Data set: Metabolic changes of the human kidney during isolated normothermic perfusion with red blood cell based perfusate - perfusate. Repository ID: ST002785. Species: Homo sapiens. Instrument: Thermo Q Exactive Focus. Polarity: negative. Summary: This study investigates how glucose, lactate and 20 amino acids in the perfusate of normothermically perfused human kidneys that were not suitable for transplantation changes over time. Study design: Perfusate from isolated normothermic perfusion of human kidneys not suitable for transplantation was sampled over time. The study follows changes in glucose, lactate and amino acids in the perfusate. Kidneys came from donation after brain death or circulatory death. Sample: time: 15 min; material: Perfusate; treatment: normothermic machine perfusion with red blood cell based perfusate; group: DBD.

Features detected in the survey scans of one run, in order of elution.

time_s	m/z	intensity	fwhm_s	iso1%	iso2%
475	283.998	4.0e4	63	-	-
476	275.108	2.3e5	98	-	-
476	225.054	3.1e4	38	-	-
477	247.124	4.5e4	34	-	-
478	118.927	3.2e4	52	-	-
478	116.972	4.3e4	94	-	-
478	183.069	4.0e4	49	-	-
479	247.101	7.5e4	47	-	-
480	90.019	9.1e4	54	-	-
480	182.066	1.2e5	50	-	-
481	244.094	1.9e5	54	-	-
481	247.068	1.6e5	48	-	-
481	327.100	1.1e5	42	-	-
481	242.087	7.6e4	48	-	-
481	241.084	4.7e4	57	-	-
481	158.910	4.0e4	24	-	-
481	149.045	3.2e4	40	-	-
481	159.939	1.3e5	140	-	-
481	113.024	9.3e4	58	-	-
481	123.027	4.0e4	96	-	-
482	161.045	1.5e5	56	-	-
482	143.035	1.0e5	58	-	-
483	166.062	4.4e4	20	-	-
484	243.055	5.8e4	46	-	-
484	119.070	3.1e4	5	-	-
485	350.154	6.4e4	23	-	-
485	178.944	3.1e4	37	-	-
485	156.912	6.6e4	37	-	-
485	117.049	3.1e4	46	-	-
485	154.062	1.3e5	54	-	-
485	167.021	5.5e4	11	-	-
485	131.035	4.2e4	45	-	-
486	393.141	3.6e4	38	-	-
487	156.027	5.1e4	46	-	-
487	218.103	2.2e5	12	10	-
487	281.099	6.3e4	12	-	-
487	379.081	4.3e4	78	-	-
487	149.097	7.4e4	20	-	-
488	229.144	9.8e4	10	-	-
488	119.069	3.7e4	12	-	-
489	367.155	4.2e4	21	-	-
490	271.103	5.1e4	20	-	-
491	286.025	1.1e5	61	-	-
491	303.100	3.6e4	43	-	-
491	152.996	6.5e4	12	-	-
492	199.969	5.6e4	19	-	-
492	273.952	3.4e4	11	-	-
493	409.112	3.5e4	9	-	-
493	75.009	7.9e4	27	-	-
493	245.071	7.7e4	28	27	-
493	242.096	5.0e4	29	-	-
494	116.035	8.9e4	16	-	-
494	171.041	7.5e4	9	-	-
494	263.074	3.5e4	34	-	-
494	125.900	3.6e4	7	-	-
495	292.115	6.9e4	13	-	-
495	266.088	6.3e4	31	-	-
495	229.119	2.5e5	10	10	-
495	147.049	6.6e4	8	-	-
495	249.061	3.4e4	14	-	-
496	374.145	1.6e5	20	-	-
496	218.051	1.2e5	26	-	-
497	185.993	6.8e4	7	-	-
497	376.145	4.2e4	17	-	-
497	332.129	8.2e4	8	-	-
497	119.070	3.4e4	6	-	-
497	211.001	3.3e4	8	-	-
498	279.089	1.1e5	23	-	-
498	160.061	6.4e4	15	-	-
498	313.115	6.3e4	7	-	-
498	107.016	3.2e4	102	-	-
498	369.120	1.2e5	21	-	-
498	315.142	1.2e5	7	-	-
498	376.164	7.0e4	20	-	-
498	284.049	6.7e4	29	-	-
498	163.061	6.0e4	29	-	-
498	308.098	2.2e5	7	18	-
498	210.038	1.5e5	7	-	-
498	213.013	1.3e5	7	-	-
498	415.121	1.3e5	8	20	-
498	150.017	6.2e4	8	-	-
498	328.124	5.0e4	9	-	-
498	207.068	3.7e4	27	-	-
498	119.001	3.1e4	7	-	-
499	285.045	2.5e5	32	7	-
499	279.060	7.6e4	6	-	-
499	368.124	3.5e4	18	-	-
499	227.129	3.4e4	10	-	-
499	370.139	6.2e4	14	-	-
499	228.960	3.5e4	8	-	-
499	125.900	4.2e4	8	-	-
500	129.032	4.4e4	9	-	-
500	306.993	3.5e4	26	-	-
501	280.997	4.9e4	24	-	-
501	215.103	3.2e4	11	-	-
501	372.141	3.8e4	15	-	-
502	227.077	5.7e4	20	-	-
502	203.053	4.6e4	31	-	-
502	316.170	4.4e4	19	-	-
503	127.076	8.5e4	7	-	-
504	215.129	6.7e4	9	-	-
504	327.091	3.2e4	9	-	-
505	326.088	2.0e5	20	-	-
505	367.135	1.1e5	8	-	-
505	365.120	6.8e4	7	-	-
505	267.060	5.3e4	8	-	-
505	356.098	5.2e4	10	-	-
506	141.067	1.9e5	21	-	-
506	261.007	8.5e4	18	-	-
506	125.900	3.4e4	3	-	-
506	372.163	4.5e4	9	-	-
507	284.982	1.2e5	21	16	-
507	138.860	3.9e4	112	-	-
508	191.031	6.7e4	9	-	-
509	144.066	4.0e4	21	-	-
510	125.900	3.8e4	3	-	-
511	209.012	3.4e4	14	-	-
514	123.902	1.0e5	88	-	-
514	125.900	4.0e4	6	-	-
515	115.921	4.8e4	41	-	-
516	173.045	4.8e4	10	-	-
516	125.900	3.5e4	3	-	-
518	223.028	5.5e4	12	-	-
519	187.072	2.2e5	24	-	-
519	140.986	8.7e4	34	-	-
519	270.034	6.9e4	11	-	-
519	472.142	4.1e4	12	-	-
519	207.038	4.0e4	9	-	-
519	250.068	3.9e4	24	-	-
519	222.947	3.8e4	23	-	-
519	226.075	3.1e4	19	-	-
520	196.903	4.9e4	38	-	-
520	187.060	3.5e4	22	-	-
520	309.085	3.4e4	6	-	-
521	131.035	8.6e4	22	-	-
521	213.004	3.5e4	59	-	-
521	195.905	1.8e5	67	-	-
521	136.863	2.9e5	147	-	-
525	125.900	3.5e4	9	-	-
525	192.911	6.4e4	61	-	-
526	118.999	3.5e4	5	-	-
526	287.081	9.0e4	18	-	-
527	223.061	5.2e4	20	-	-
527	180.957	3.5e4	95	-	-
529	119.070	3.6e4	7	-	-
530	411.109	6.4e4	22	-	-
531	201.113	8.1e4	22	-	-
532	98.967	1.2e5	16	-	-
532	186.017	3.7e4	26	-	-
532	130.957	3.3e4	79	-	-
532	140.986	8.8e4	8	-	-
532	204.086	8.2e4	14	-	-
533	125.900	4.0e4	17	-	-
535	119.070	3.3e4	3	-	-
536	314.118	7.7e4	12	-	-
537	287.081	8.8e4	31	-	-
537	171.077	5.8e4	27	-	-
538	227.960	7.6e4	11	-	-
539	176.983	7.7e4	101	-	-
539	191.031	4.9e4	11	-	-
540	129.038	1.4e5	12	-	-
540	213.012	3.5e4	13	-	-
540	176.092	2.7e5	18	9	-
540	137.035	7.6e4	107	-	-
540	173.056	5.7e4	25	-	-
540	119.069	3.6e4	4	-	-
541	140.986	8.4e4	4	-	-
542	140.986	9.2e4	3	-	-
543	167.021	4.5e4	51	-	-
544	96.986	5.7e4	9	-	-
544	119.000	3.8e4	11	-	-
545	339.093	1.3e5	24	-	-
545	243.135	7.0e4	45	-	-
545	154.965	2.3e5	14	-	-
545	306.130	5.3e4	35	-	-
546	431.140	5.0e4	21	-	-
546	125.900	3.1e4	7	-	-
546	214.021	4.7e4	68	-	-
547	119.071	3.3e4	4	-	-
547	119.001	3.8e4	3	-	-
548	434.115	5.3e4	13	-	-
548	140.986	8.7e4	4	-	-
548	243.899	4.2e4	19	-	-
549	190.859	6.0e4	17	-	-
550	140.986	9.1e4	2	-	-
552	140.986	9.7e4	8	-	-
552	192.856	3.8e4	16	-	-
554	402.088	1.4e5	23	-	-
555	399.114	7.4e4	25	-	-
557	292.115	1.3e5	31	13	-
557	326.087	3.9e4	12	-	-
558	834.886	9.2e4	33	-	-
558	270.034	3.7e4	16	-	-
559	126.905	7.9e4	25	-	-
559	141.066	5.3e4	12	-	-
559	209.041	4.2e4	41	-	-
560	114.020	3.7e4	165	-	-
561	332.083	2.4e5	92	-	-
561	287.081	7.3e4	17	-	-
561	375.069	4.7e4	23	-	-
